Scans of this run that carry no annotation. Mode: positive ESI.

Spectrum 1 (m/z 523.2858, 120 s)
523.286:100.0|226.151:31.9|227.154:28.8
285.890:26.0|381.164:26.0|176.053:24.7
320.130:23.6|256.071:22.6|267.151:21.9
223.100:21.6

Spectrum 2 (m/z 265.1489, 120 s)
265.145:100.0|120.078:66.2|130.048:16.2
118.085:15.6|175.073:15.4|219.150:15.2
110.071:15.0|224.128:14.8|171.108:12.3
216.977:10.0

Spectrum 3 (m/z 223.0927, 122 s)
223.091:100.0|165.094:11.9|168.043:10.7
182.078:8.3|204.113:7.3|195.063:7.0
208.848:2.9

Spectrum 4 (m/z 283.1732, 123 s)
223.096:100.0|177.114:94.4|224.119:59.2
221.156:53.6|195.174:52.8|236.093:52.8
185.151:50.4|89.057:48.0|147.077:44.8
265.142:44.0

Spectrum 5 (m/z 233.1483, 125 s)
233.147:100.0|216.159:32.6|115.048:24.1
177.059:18.2|165.049:11.7|197.116:11.7
214.104:10.5|200.142:3.5

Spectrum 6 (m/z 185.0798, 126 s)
185.078:100.0|125.061:18.4|153.066:12.2
166.091:11.9|154.063:11.5|142.937:10.7
153.054:10.7|180.022:8.0|167.114:7.0
145.929:3.0

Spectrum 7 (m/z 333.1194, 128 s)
333.116:100.0|167.070:91.1|149.055:36.6
137.056:31.1|105.032:20.9|189.072:18.7
271.102:16.9|209.121:16.4|188.070:15.0
141.101:14.3

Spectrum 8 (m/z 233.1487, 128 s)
233.145:100.0|85.042:17.4|98.021:16.0
186.153:12.9|211.019:12.4|113.058:11.8
143.003:11.8|155.123:10.2|207.062:9.6
215.131:9.6

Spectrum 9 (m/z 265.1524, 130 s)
265.151:100.0|166.084:26.8|205.081:9.4
181.050:8.9|111.978:8.1|206.084:8.1
120.076:7.7|175.033:7.7|263.130:7.6
141.094:7.3

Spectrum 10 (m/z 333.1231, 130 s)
149.060:100.0|167.071:99.3|205.093:54.3
201.119:37.7|188.071:36.3|185.126:21.9
168.080:20.9|137.059:17.8|133.066:17.3
139.071:16.6

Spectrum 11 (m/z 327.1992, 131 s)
327.197:100.0|133.086:25.4|177.114:22.4
269.152:22.4|156.075:18.6|325.171:17.3
310.163:14.2|145.054:13.9|129.102:12.9
325.146:12.9

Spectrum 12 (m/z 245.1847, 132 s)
245.182:100.0|86.095:32.4|199.175:13.3
132.105:9.2|211.132:9.1|229.109:7.9
182.056:5.9|115.074:5.8|81.068:5.5
187.092:5.2

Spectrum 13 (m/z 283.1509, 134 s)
283.149:100.0|239.151:22.8|265.141:19.4
265.105:17.5|243.235:13.2|209.115:12.5
196.106:8.7|247.140:8.7|253.182:8.6
265.060:8.4

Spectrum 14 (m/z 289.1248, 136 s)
289.128:100.0|123.048:20.6|287.082:13.7
85.032:11.1|147.114:10.8|170.086:10.0
185.078:9.5|139.039:8.7|230.127:7.6
184.085:7.1

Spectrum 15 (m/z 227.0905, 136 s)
227.090:100.0|209.082:29.6|167.070:28.2
209.155:17.7|195.066:13.2|178.064:12.8
183.065:11.7|196.079:11.2|184.070:10.3
151.072:8.1

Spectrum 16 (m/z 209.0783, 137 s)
209.076:100.0|194.053:21.1|179.062:18.5
178.064:16.0|178.038:14.5|133.100:14.0
150.061:13.8|182.086:12.0|198.021:12.0
161.070:11.8

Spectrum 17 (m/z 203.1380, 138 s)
203.138:100.0|86.095:11.8|125.094:11.0
187.094:11.0|132.083:10.8|158.103:9.1
129.100:9.0|178.956:8.2|124.111:7.7
185.081:6.3

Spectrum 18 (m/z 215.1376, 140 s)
215.136:100.0|155.109:13.7|95.087:8.3
156.054:7.9|179.064:7.2|196.133:5.8

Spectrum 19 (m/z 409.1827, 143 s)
407.188:100.0|409.182:73.7|223.089:18.1
349.183:17.6|278.112:11.7|306.078:9.4
325.139:9.4|209.084:9.1|210.115:9.1
350.185:8.8

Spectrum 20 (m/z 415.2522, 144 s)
415.253:100.0|133.086:67.9|177.106:29.0
89.057:20.6|173.093:20.4|327.209:18.3
221.138:16.9|233.148:15.3|179.123:13.7
186.125:13.1

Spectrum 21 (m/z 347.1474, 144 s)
211.076:100.0|172.131:65.9|293.118:42.4
311.130:37.9|199.075:36.5|225.095:32.3
148.060:29.4|253.083:28.5|229.101:26.8
120.081:24.1

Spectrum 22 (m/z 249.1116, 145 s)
249.115:100.0|189.086:20.6|190.038:15.0
171.075:14.8|123.076:13.8|107.056:12.6
159.077:12.3|205.086:12.0|153.087:11.2
147.083:10.2

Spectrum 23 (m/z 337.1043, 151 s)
337.102:100.0|171.113:9.6|166.051:9.0
318.223:7.8|166.087:7.5|335.211:7.3
250.178:7.3|211.138:6.7|229.109:6.7
313.218:6.4

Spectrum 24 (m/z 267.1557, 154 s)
267.156:100.0|249.111:69.0|159.077:6.3
250.111:5.8|173.059:4.1|192.072:4.1
161.057:4.1|189.098:3.8|207.100:3.4
251.116:3.2

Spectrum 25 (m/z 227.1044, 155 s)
227.105:100.0|209.157:64.7|113.022:46.5
101.061:43.4|191.146:27.5|107.088:27.1
109.099:27.1|140.045:25.4|99.043:25.1
113.961:24.1

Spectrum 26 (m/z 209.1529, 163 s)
209.150:100.0|129.074:31.1|107.083:27.8
119.088:24.5|139.111:24.5|99.043:21.6
123.114:21.6|151.111:21.2|123.085:20.8
162.100:19.9

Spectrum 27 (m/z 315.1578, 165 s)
149.059:100.0|313.151:54.2|315.156:43.4
279.140:31.7|251.178:30.2|256.142:23.8
253.138:22.0|179.026:19.8|167.084:19.6
170.047:19.3

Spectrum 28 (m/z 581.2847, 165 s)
187.069:100.0|249.113:68.6|167.068:43.0
578.328:37.4|581.293:33.1|265.106:31.7
271.104:30.9|337.106:30.9|286.129:30.6
415.192:30.1

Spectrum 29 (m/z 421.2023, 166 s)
421.199:100.0|249.109:16.6|290.153:7.6
167.069:6.5|225.079:5.2|172.149:4.7
162.064:4.5|195.108:4.3|205.100:4.2
327.136:4.2

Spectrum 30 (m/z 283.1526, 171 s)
283.151:100.0|247.139:26.6|123.040:24.4
179.104:20.3|205.123:17.7|265.248:17.5
266.150:15.0|279.069:15.0|99.048:14.4
265.148:14.4

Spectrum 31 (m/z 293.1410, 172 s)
293.140:100.0|165.131:37.6|211.133:33.1
291.196:28.5|205.094:26.6|121.103:24.0
139.053:24.0|249.121:23.4|161.139:22.6
171.102:20.9

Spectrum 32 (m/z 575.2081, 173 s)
575.209:100.0|572.318:17.0|561.307:12.5
167.067:7.6|301.155:7.2|191.089:6.1
429.282:6.0|123.046:5.5|235.097:5.5
272.093:5.5

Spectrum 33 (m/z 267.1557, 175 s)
267.156:100.0|249.112:53.4|250.116:5.6
159.082:3.1|204.078:2.0|131.084:1.6
187.076:1.6|231.136:1.3|219.098:1.2
173.057:1.2

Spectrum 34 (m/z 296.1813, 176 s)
133.085:100.0|89.058:59.6|177.111:48.2
279.133:19.6|296.181:17.1|175.100:13.9
90.060:13.3|255.233:12.4|237.156:12.0
283.174:10.2

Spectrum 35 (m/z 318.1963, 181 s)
133.085:100.0|177.110:97.7|89.058:59.8
167.030:33.8|134.087:31.5|150.063:26.2
297.098:24.3|209.131:18.5|261.049:16.8
168.033:15.7

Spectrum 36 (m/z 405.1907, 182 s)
167.070:100.0|179.071:19.4|193.083:17.8
251.127:15.8|389.190:14.9|355.151:13.3
184.072:13.2|168.086:11.0|137.056:10.9
125.102:10.3

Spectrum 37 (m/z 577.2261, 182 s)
577.218:100.0|575.204:16.5|198.086:6.4
159.101:5.7|201.119:5.7|244.103:5.7
268.149:5.6|421.202:5.2|233.116:5.0
266.151:5.0

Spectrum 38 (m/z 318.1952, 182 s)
167.033:100.0|133.088:54.7|256.184:32.1
173.100:29.1|202.112:28.7|95.084:27.2
187.132:27.2|147.044:25.3|283.162:25.3
227.161:24.5

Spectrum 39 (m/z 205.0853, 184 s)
173.061:100.0|190.065:69.9|205.088:63.7
145.062:26.8|174.067:19.3|177.032:14.6
115.050:14.4|165.007:13.6|188.071:12.3
113.090:11.9

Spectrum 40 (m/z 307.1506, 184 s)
307.150:100.0|291.099:8.7|305.137:4.7
290.163:4.4|264.057:4.2|247.069:4.0
85.031:3.9|113.096:3.5|288.136:3.5
305.160:3.3

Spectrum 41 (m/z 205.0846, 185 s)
173.061:100.0|205.083:93.7|190.059:39.6
117.069:22.5|133.105:21.7|192.976:18.1
191.067:13.7|145.047:13.5|147.051:13.5
171.098:12.4

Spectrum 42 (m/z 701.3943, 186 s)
701.394:100.0|513.232:34.6|181.052:34.4
445.174:29.8|120.080:16.8|167.066:16.8
446.181:16.6|195.038:16.2|343.105:16.0
481.279:15.6

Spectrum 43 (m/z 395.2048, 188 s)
395.203:100.0|177.109:12.9|393.292:5.7
393.203:5.7|337.171:4.6|133.083:4.5
208.079:3.9|279.133:3.9|370.220:3.8
131.066:3.7

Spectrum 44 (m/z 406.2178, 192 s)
406.221:100.0|289.174:72.0|133.086:58.7
152.080:58.0|118.082:56.7|155.099:55.3
206.102:55.3|253.080:54.7|161.067:54.0
391.204:50.0

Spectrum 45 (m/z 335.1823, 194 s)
335.185:100.0|95.054:8.4|318.203:7.9
167.075:7.7|173.083:7.5|251.125:7.4
139.040:7.0|282.120:6.9|165.077:6.4
239.090:6.2

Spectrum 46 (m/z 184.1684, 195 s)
184.167:100.0|123.080:9.0|156.134:8.9
109.061:8.0|131.974:6.9|159.967:6.3
135.078:5.3|141.961:4.7|107.089:4.6
127.111:4.3

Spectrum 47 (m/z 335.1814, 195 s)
335.180:100.0|333.187:15.7|145.088:14.2
152.121:12.6|233.086:12.4|281.142:10.8
315.195:10.1|111.083:9.6|156.076:9.6
263.221:9.5

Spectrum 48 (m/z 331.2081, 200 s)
331.207:100.0|149.058:17.6|167.073:9.6
197.063:6.4|227.159:6.3|217.153:6.0
222.097:6.0|164.081:5.9|311.180:5.7
322.669:5.5

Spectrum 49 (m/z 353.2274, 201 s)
351.212:100.0|351.175:33.0|353.232:28.9
335.221:10.7|293.177:8.8|177.062:7.7
333.198:6.8|165.091:5.8|107.086:5.7
223.137:5.7

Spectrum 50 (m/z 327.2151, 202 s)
291.195:100.0|119.083:95.2|309.110:86.3
309.201:80.8|165.094:80.1|143.109:74.0
95.085:67.1|257.196:59.6|305.071:59.6
241.076:58.2

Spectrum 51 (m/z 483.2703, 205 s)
481.256:100.0|259.106:63.7|89.057:51.6
465.254:50.0|211.037:44.7|135.115:44.2
333.139:42.6|285.165:42.1|265.164:41.0
325.163:41.0

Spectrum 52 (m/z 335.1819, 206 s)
335.181:100.0|333.164:16.6|168.071:7.5
137.058:7.2|333.205:6.4|241.152:5.9
167.073:5.6|113.094:5.5|287.146:5.3
259.976:5.2

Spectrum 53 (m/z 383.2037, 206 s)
383.208:100.0|381.185:75.6|381.224:53.4
175.116:39.7|340.082:36.3|177.117:34.2
381.139:33.8|273.185:31.2|114.096:28.6
125.060:28.6

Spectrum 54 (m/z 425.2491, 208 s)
425.250:100.0|423.208:42.7|423.239:42.3
183.111:37.3|207.135:32.7|121.103:28.9
113.056:28.5|295.143:27.7|347.185:25.4
228.139:25.0

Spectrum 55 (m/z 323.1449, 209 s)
323.145:100.0|321.169:9.5|166.088:7.6
201.166:7.6|279.108:7.0|289.178:7.0
95.050:6.8|217.204:6.5|93.071:6.4
262.193:6.4

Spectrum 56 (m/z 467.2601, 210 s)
467.260:100.0|465.240:35.0|251.125:14.9
351.169:11.9|225.106:10.6|447.234:9.7
99.041:9.3|220.123:9.2|129.057:9.1
265.100:9.1

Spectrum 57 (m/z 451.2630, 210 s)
451.269:100.0|449.251:71.4|269.145:14.9
285.106:12.3|237.108:12.2|183.061:11.4
413.133:11.0|306.192:10.9|249.161:10.7
433.258:10.7

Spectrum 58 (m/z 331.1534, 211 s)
329.195:100.0|287.129:86.1|267.153:78.5
238.066:68.8|169.064:63.9|93.066:59.0
315.191:57.0|189.127:56.2|297.136:52.8
189.091:49.3

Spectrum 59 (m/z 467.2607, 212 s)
467.261:100.0|465.259:46.0|407.199:20.8
251.123:13.3|95.085:12.7|321.167:12.3
210.126:11.7|447.225:11.5|121.040:11.1
351.180:10.9

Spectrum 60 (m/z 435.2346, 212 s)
435.239:100.0|433.249:29.8|333.159:22.2
433.212:21.0|234.090:18.4|417.257:17.8
120.077:17.6|236.098:16.8|237.110:16.8
235.106:15.9

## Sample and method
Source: Homo sapiens
MS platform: maXis
Study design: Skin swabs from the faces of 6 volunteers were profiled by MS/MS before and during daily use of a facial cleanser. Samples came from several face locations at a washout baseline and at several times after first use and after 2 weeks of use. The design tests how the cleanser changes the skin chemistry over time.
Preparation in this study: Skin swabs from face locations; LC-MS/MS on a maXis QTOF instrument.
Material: facial skin swab
Time: day 1, 0 hours after first use
Treatment: Colgate facial cleanser
Dataset: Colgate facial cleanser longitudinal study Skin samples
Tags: Facial cleanser, skin, temporal
